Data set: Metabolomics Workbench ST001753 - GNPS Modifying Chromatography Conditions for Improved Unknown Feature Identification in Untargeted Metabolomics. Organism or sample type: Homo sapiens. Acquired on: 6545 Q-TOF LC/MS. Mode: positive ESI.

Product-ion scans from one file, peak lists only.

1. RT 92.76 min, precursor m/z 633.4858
strong (>30%): 633.489 548.453 531.278 324.016 434.334 289.257 278.278 208.921 123.115 268.265 573.410
medium (5-30%): 293.963 497.066 615.516 353.297 324.045

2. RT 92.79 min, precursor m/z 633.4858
strong (>30%): 119.086 615.536 263.228 337.278
medium (5-30%): 633.480 156.983 353.317 541.513 616.121 165.161

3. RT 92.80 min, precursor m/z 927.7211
strong (>30%): 927.726 882.598
medium (5-30%): 909.523 691.570 591.478 632.326 598.348 883.667 909.560 881.613 909.695 614.486 606.544 874.685 864.645
weak (<5%): 645.391 820.666 501.246 889.088

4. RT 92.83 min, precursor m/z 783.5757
strong (>30%): 184.073 121.029 783.572 118.120
medium (5-30%): 642.589 160.886 447.335 663.451 85.100
weak (<5%): 118.142

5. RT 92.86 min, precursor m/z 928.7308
strong (>30%): 882.579 883.597
medium (5-30%): 553.290 645.360 883.536 598.352 884.030

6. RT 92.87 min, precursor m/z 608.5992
strong (>30%): 236.234 590.587 238.252 250.252 250.805 268.256
medium (5-30%): 591.607 560.564 560.970 572.567 252.264
weak (<5%): 255.243 591.172

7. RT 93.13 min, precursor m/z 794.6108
strong (>30%): 184.071
medium (5-30%): 341.154 735.525 184.141 109.099 361.273
weak (<5%): 433.910 139.087 341.301 736.725 651.911 278.169 654.588

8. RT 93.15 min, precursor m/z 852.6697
strong (>30%): 852.660 184.073
medium (5-30%): 185.076 835.667 186.075 793.554
weak (<5%): 834.582 842.578 359.212 837.686 206.051 562.421

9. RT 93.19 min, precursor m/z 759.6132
strong (>30%): 184.072 618.618
medium (5-30%): 185.076 600.602
weak (<5%): 619.620 742.624 210.115 104.105 60.081

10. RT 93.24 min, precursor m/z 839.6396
strong (>30%): 839.633 184.073
medium (5-30%): 780.562 146.980 86.095
weak (<5%): 656.560 781.559 406.209 525.700 87.099 57.069 226.949 787.546 420.039 809.648 635.593 778.542 586.219 186.080 525.337 634.586 523.382 779.560

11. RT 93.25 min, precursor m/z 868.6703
strong (>30%): 868.666 184.072
medium (5-30%): 185.076 87.100 441.225 104.106 43.018 835.674
weak (<5%): 432.268 590.486 840.033 633.365 86.095 839.116 850.696 809.531 184.121 779.541 410.845 866.651 277.731

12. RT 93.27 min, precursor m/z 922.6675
strong (>30%): 922.663
medium (5-30%): 863.592 491.370 86.097 146.983 575.501 275.192 789.985
weak (<5%): 598.480 521.201 864.575 905.712 258.919 341.208 739.597 838.615 657.848 229.917 607.501 746.594 763.526 577.513 533.417 631.602 469.411 413.930 573.483 740.317 507.392

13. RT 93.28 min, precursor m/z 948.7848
strong (>30%): 491.374 601.511 533.421 629.476 896.736 895.716 895.748 633.493 835.643 262.215 639.479 531.397 229.146 535.430 395.288
medium (5-30%): 795.636 895.665 613.473 603.509 571.470 910.097 830.602 875.686 771.621 771.582 813.647 587.595 849.151 638.548 492.496 773.659 489.289 602.533 846.630 615.496 229.179

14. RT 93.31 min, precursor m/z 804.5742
strong (>30%): 184.072 185.074 186.076
medium (5-30%): 745.466 60.080 361.263 605.551 188.083 761.541 187.146 86.095 259.199 703.820 184.810 543.443 621.484 679.030
weak (<5%): 786.694 468.409

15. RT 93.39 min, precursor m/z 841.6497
strong (>30%): 841.650 184.072
medium (5-30%): 185.075 525.837 526.833 517.331 631.623 86.097 526.341 45.034 760.231 633.392 833.634 612.606 632.389 833.130
weak (<5%): 630.621 683.522 813.679 811.092 516.820 631.395 525.905 658.583 812.617 413.285 632.630 716.590 835.628 262.255 521.343 814.674 835.678 814.708 407.236

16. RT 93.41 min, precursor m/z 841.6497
strong (>30%): 184.072 841.643
medium (5-30%): 185.074 86.096 630.615 525.826 526.342 813.673 832.134 526.832 104.103 637.831 814.672 450.322
weak (<5%): 518.328 704.560 57.035 57.068 633.380 632.375 527.187 67.054 836.663 635.678 809.522 806.432 632.612 610.350 302.910 517.338 434.833 787.561

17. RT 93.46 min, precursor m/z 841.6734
strong (>30%): 184.073
medium (5-30%): 185.075 835.659 526.849
weak (<5%): 104.106 813.562 823.685 630.610 517.332 815.707 833.125 532.402 612.605 162.953 123.115 710.579 394.687 86.099 633.393 425.785 154.017 511.356 832.636 631.619 764.498 813.676 93.058 526.339 363.053 236.992 681.701

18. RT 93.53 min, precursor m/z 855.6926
strong (>30%): 855.690
medium (5-30%): 184.072 796.615 653.595 835.664
weak (<5%): 672.638 797.626 185.073 563.498 836.681 813.671 852.662 838.538 790.593 839.663 529.427 300.283 123.113 776.561 186.074 837.674 797.475 41.040 850.581 313.273 754.597 672.598 811.673 838.682 757.669 631.361 575.450 814.554 850.692 814.013 86.094

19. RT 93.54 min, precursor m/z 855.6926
strong (>30%): 855.688
medium (5-30%): 796.614 672.620 184.073 797.635 837.665
weak (<5%): 836.674 86.096 849.674 797.603 626.629 185.073 163.151 741.172 130.080 841.335 534.343 835.677 777.593 652.570 850.689 798.286 850.662 790.620 497.169 776.573 599.479 673.621 813.564 799.004 771.496 283.020 650.634 845.962 613.465 527.339

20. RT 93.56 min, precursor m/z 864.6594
strong (>30%): 184.072 805.570 855.683
medium (5-30%): 417.208 556.324 135.003 564.262 146.983 490.792 680.608 226.951 856.637 441.224 800.961 806.580 582.270 640.597 158.964 778.439 681.582 806.553 660.796 502.787 534.316 806.451 563.335 667.585 641.371 584.401 789.555 856.691 856.056 835.662
weak (<5%): 806.402

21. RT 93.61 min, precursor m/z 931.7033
strong (>30%): 931.704 885.617
medium (5-30%): 864.124 632.372 569.344 886.594 637.486 909.079 858.970 866.701 476.246 843.496 681.564 383.222 875.106
weak (<5%): 333.191 680.617 295.027 872.577 863.622 651.460 616.483 147.112 878.480 913.499 538.849

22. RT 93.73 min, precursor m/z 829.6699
strong (>30%): 184.073
medium (5-30%): 185.076 519.840 86.096 520.340 400.723 90.976 400.216 439.751 619.622 823.659 764.589 521.330 511.321
weak (<5%): 618.363 562.932 800.085 510.822 211.030 619.358 656.527 801.679 600.600 798.523 763.567 618.610 379.365 186.077 778.211 557.785 688.619 558.290 319.260 519.332 657.573 617.227

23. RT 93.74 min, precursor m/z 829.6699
strong (>30%): 184.072
medium (5-30%): 520.334 185.074 823.666 519.827 520.841 113.096 86.095 361.986 619.370 618.623 362.373 778.602 510.829 650.089
weak (<5%): 600.606 146.978 362.026 619.621 104.106 764.586 186.078 821.629 481.299 802.686 71.072 125.094 526.837 511.823 184.020 521.842 800.096 264.264 808.541 689.591 827.866

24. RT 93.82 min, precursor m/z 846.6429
strong (>30%): 846.632 787.537
medium (5-30%): 97.063 184.074 629.074 788.725 552.503 663.548 206.052 104.104 261.215 788.599 200.950 823.656 787.973 417.704 663.610 692.984 573.408 619.526 542.356 629.468 430.316 629.386
weak (<5%): 57.034 185.076 824.671 821.171 827.688 566.320 829.496 773.617 72.082 644.390 361.006 789.754

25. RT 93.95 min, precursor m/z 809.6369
strong (>30%): 809.643 184.072
medium (5-30%): 549.483 86.097 750.577 626.517 751.516 626.579 121.098 550.492 604.537 146.978
weak (<5%): 602.070 606.498 186.073 448.355 662.969 751.571 459.236 669.605 667.614 493.413 489.857 742.534 641.511 672.870 777.466 510.378 605.137 389.860 695.733 341.098 185.071 362.271 807.571 750.990

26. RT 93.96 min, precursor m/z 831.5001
strong (>30%): 831.498 283.018
medium (5-30%): 184.072
weak (<5%): 86.096 121.102 186.076 796.656 518.422 502.437 691.606 245.225 187.079 159.115 571.457 596.470 549.481 648.507 809.569 550.482 546.217 415.213 823.668 595.274 284.013 575.247 814.548 536.471

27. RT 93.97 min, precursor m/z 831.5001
strong (>30%): 831.498 283.018 184.071
medium (5-30%): 796.648 185.076 209.124 549.490
weak (<5%): 258.215 369.341 448.356 571.468 171.117 772.500 186.070 385.273 231.211 572.467 648.490 385.327 824.666 339.292 259.205 516.409 262.220 814.525 534.215 124.996 795.644 561.440 596.473 813.527

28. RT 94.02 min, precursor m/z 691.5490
strong (>30%): 691.549
medium (5-30%): 282.275 281.141 656.568 339.282 509.920 365.300 393.334
weak (<5%): 282.312 391.324 410.345 564.516 377.963 659.365 559.083 596.052 645.428 365.335 311.264

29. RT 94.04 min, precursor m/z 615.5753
strong (>30%): 580.537 314.278 313.269
medium (5-30%): 342.306 286.243 58.035 580.686 137.127 479.795 341.298 277.216 83.084 369.279 263.249
weak (<5%): 247.137 314.697 581.538 487.367 579.536 484.316 223.144

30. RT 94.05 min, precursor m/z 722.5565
strong (>30%): 722.555 74.097
medium (5-30%): 83.010
weak (<5%): 625.496 189.162 633.496 450.808 500.475 472.895 369.345

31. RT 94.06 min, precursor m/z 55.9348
strong (>30%): 55.935
medium (5-30%): 54.938 56.050
weak (<5%): 56.137

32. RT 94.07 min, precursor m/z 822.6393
strong (>30%): 822.635 764.591
medium (5-30%): 86.096 763.563 640.597 184.072 74.095 576.491 447.300
weak (<5%): 146.979 548.480 787.630 90.975 639.583 237.232 726.971 491.369 758.338 588.743 149.132 724.451 765.945 517.395 337.262 790.585 71.047 601.517 139.114 151.148 165.093 361.265 284.760 708.995 764.305 766.294

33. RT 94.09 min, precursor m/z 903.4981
strong (>30%): 903.495
medium (5-30%): 286.990 184.073 603.532 185.071 835.664
weak (<5%): 630.547 619.360 586.453 868.700 613.481 606.482 744.582 604.540 551.491 746.578 423.317 488.335 850.698 639.483 547.464 171.110 241.222 759.342 634.162 323.195 645.482 284.016 647.481 709.532 399.244 573.491 776.590 779.625 117.071 849.709

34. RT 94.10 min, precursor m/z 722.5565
strong (>30%): 74.097 722.552
medium (5-30%): 184.071 416.314
weak (<5%): 631.621 624.623 686.503 288.263 64.978 676.496 606.618 704.533 518.971 370.364 245.224 513.354 261.253

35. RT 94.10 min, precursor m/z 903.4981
strong (>30%): 903.494
medium (5-30%): 184.072 286.986 603.522
weak (<5%): 351.238 835.668 121.098 604.537 576.502 588.480 277.217 599.508 331.229 109.099 857.598 532.451 612.469 577.519 763.535 485.197 159.082 123.077 886.714 619.366 850.681 206.056 574.486 285.182 868.679 641.502 898.642 523.481 231.216 533.458 693.591 791.587

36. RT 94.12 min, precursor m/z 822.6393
strong (>30%): 822.635 764.589 184.073
medium (5-30%): 763.554 640.597 86.096 146.981 526.336 264.270 755.601 358.855 71.086 473.368 640.535
weak (<5%): 522.377 97.063 109.074 629.553 517.397 625.504 575.484 337.271 575.509 641.927 805.770 617.583 790.521

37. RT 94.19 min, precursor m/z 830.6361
strong (>30%): 184.072
medium (5-30%): 283.016 185.075 186.074 86.097
weak (<5%): 146.980 187.146 260.205 86.059 149.134 98.982 67.055 224.062 787.562 141.089 71.083 604.526 120.964 238.179 631.424 46.067 421.321 822.606 311.258 538.853 60.079 532.506 795.651

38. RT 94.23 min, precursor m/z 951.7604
strong (>30%): 46.065 575.498 898.754 494.388 534.422 493.387 615.498 243.207 603.533 616.497 604.544 313.268 774.623 917.711 506.434 324.998 339.285 854.634 533.417 633.510 634.517 311.096
medium (5-30%): 491.368 899.713 411.247 515.407 614.472 536.328 457.397 510.385 561.472 661.477 534.312 259.203 109.103 295.223

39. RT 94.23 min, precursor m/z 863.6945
strong (>30%): 863.685
medium (5-30%): 184.072 804.619 145.099 681.573 339.287 524.844 680.629 405.369
weak (<5%): 86.097 727.860 211.137 563.218 146.983 265.250 463.396 845.628 805.556 781.630 71.074 805.624 803.598 853.674 524.265 681.643 852.698 576.502 805.586 579.519 337.273 654.607 829.666 855.058 499.347 533.329 850.954

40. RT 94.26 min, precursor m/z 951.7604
strong (>30%): 494.390 534.420 493.394 575.498 604.538 195.115 570.822 615.497 295.219 150.097 341.303
medium (5-30%): 306.985 147.116 874.668 563.405 197.132 616.493 637.484 465.359 634.513 601.516 509.364 239.178 237.075 899.721 277.206 157.094 898.764 917.732 573.484 603.533 906.589 674.506 492.375 577.518 880.744
